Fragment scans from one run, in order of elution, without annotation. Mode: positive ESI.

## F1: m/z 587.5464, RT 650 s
strong (>30%): 585.4653 587.5436
medium (5-30%): 80.9570 82.9524 109.1100 162.9982 206.9994 220.0157 247.0641 254.0332 284.2769 297.0502 342.2673 584.3081

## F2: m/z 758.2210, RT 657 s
strong (>30%): 147.0701 149.0481 167.0595 225.0437 239.0957 281.0526 299.0595 355.0710 359.0282 415.0371 429.0898 503.1063
medium (5-30%): 301.0577 504.1086

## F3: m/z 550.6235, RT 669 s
strong (>30%): 313.1769 550.6269
medium (5-30%): 144.9395 158.9758 171.0382 179.0694 218.9174 223.7644 283.1666 342.7862 345.2084 434.1818 514.4150 547.2627

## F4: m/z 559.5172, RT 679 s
strong (>30%): 559.5159
medium (5-30%): 140.9167 140.9710 149.9940 170.9760 182.8989 184.8894 363.0657 393.2180 459.1642 473.4881 497.0670 514.2714 515.3091

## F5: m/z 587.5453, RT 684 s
strong (>30%): 587.5463
medium (5-30%): 80.9552 141.0296 172.0611 184.8904 216.1028 255.0732 285.0793 285.8115 302.9545 328.2299 344.1894 547.3596 565.8837

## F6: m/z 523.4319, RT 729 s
strong (>30%): 523.4316
medium (5-30%): 80.9551 158.9680 176.0734 184.9823 284.9786 287.1269 308.9241 331.1280 357.1441 381.3249 507.5393 521.3291 521.5032

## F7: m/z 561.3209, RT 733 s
strong (>30%): 515.3227 559.3781 559.5134 561.3242
medium (5-30%): 163.0035 197.1139 206.8995 226.9534 241.2285 253.1693 256.9216 415.1111 513.4555 559.4747

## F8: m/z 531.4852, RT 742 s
strong (>30%): 531.4863
medium (5-30%): 112.0951 135.0076 177.0934 184.8950 205.0510 305.2291 316.1852 330.0843 362.9217 367.1944 471.3454 487.4437 529.4667

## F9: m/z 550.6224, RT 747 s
strong (>30%): 550.6234
medium (5-30%): 90.9833 223.0033 228.8742 283.2762 288.0098 289.7903 298.3426 301.1508 313.3416 347.1011 371.1537 372.1693 385.1813

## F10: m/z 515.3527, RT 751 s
strong (>30%): 107.9770 515.3519
medium (5-30%): 106.9694 135.0077 201.2538 226.9506 247.1291 260.9905 311.2970 318.7943 321.7077 472.3794 513.4114 513.5021

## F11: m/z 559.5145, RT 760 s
strong (>30%): 95.1095 106.9720 122.0813 148.9881 243.1780 253.1066 283.1339 284.9094 290.0593 416.2792 470.5090 516.3179 557.5093 559.5185

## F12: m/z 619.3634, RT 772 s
strong (>30%): 135.0088 282.3127 619.3669
medium (5-30%): 123.1240 216.8340 221.0073 237.2986 250.9031 254.2869 288.1586 338.3800 382.9574 413.3019 617.4091

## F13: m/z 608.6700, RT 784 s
strong (>30%): 87.0534 282.3136 283.3188 520.5807
medium (5-30%): 140.9711 221.0841 235.2127 239.0977 269.0383 281.0505 299.0636 346.9435 355.0715 454.4946

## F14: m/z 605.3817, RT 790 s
strong (>30%): 537.3931
medium (5-30%): 163.0001 177.0193 206.8966 232.8950 273.0696 282.3150 285.8153 315.1855 373.2372 538.4014 539.3943 601.8274 603.3860

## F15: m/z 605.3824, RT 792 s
strong (>30%): 537.3954 538.3980
medium (5-30%): 133.0954 200.9541 267.0332 268.9792 284.8249 317.9513 332.8237 399.2716 522.2536 536.8177 539.3979 540.3916

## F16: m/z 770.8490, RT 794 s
strong (>30%): 226.9540
medium (5-30%): 158.9679 177.1169 200.9498 224.0229 226.8821 227.9598 291.2307 292.9258 294.9375 362.9299 430.9190 447.8968 634.8627

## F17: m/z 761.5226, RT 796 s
strong (>30%): 184.0768 247.1178
medium (5-30%): 108.0991 124.0460 193.0575 208.9487 216.9337 234.9652 248.1208 325.0114 461.2316 477.1494 537.3915 538.3951

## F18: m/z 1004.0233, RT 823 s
strong (>30%): 943.9853
medium (5-30%): 125.0438 174.0015 194.1280 271.0139 297.6914 308.8932 489.9833 796.3272 846.6407 875.4252 942.1890 944.2403 984.8479

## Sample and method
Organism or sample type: Mus musculus
Acquired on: maXis
Sex: female
Health: healthy
Method: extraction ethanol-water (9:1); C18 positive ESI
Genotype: germ free
Extract: ethanol-water (9:1)
Title: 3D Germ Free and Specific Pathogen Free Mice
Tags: mouse
